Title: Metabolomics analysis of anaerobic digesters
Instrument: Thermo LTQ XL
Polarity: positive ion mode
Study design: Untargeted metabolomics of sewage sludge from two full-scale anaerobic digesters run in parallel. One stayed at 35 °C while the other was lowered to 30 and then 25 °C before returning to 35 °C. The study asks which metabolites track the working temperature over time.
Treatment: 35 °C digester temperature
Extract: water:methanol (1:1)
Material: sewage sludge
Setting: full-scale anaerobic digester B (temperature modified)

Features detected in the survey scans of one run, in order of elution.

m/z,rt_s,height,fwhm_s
245.186,487,1.8e5,14
414.761,487,2.6e4,4
423.275,488,1.5e5,10
444.204,488,1.9e4,12
475.325,488,1.8e4,19
425.752,488,1.7e4,4
458.297,488,8.9e3,7
138.091,489,1.9e4,7
111.091,489,1.1e4,27
609.176,489,1.0e4,35
123.094,489,9.6e3,4
189.032,489,9.0e3,33
109.076,490,2.0e4,12
400.254,490,1.4e4,13
434.791,490,1.2e4,6
131.162,490,9.9e3,7
165.109,490,2.2e5,13
104.992,490,1.2e4,10
219.017,490,9.6e3,11
288.253,490,8.6e3,16
164.107,491,5.7e4,4
409.259,491,4.5e4,19
235.074,491,3.7e4,63
268.097,491,2.8e4,16
309.180,491,2.1e4,6
446.291,491,1.9e4,11
101.072,491,1.6e4,11
466.216,491,1.4e4,7
158.012,492,1.6e4,15
100.112,492,1.4e4,13
376.321,492,1.3e4,7
114.091,492,1.2e4,21
436.773,492,1.1e4,13
81.044,492,1.1e4,9
281.149,492,9.6e3,6
424.327,492,8.3e3,8
60.044,493,3.6e5,7
165.109,493,2.3e5,4
422.768,493,1.5e4,10
445.288,494,1.4e5,11
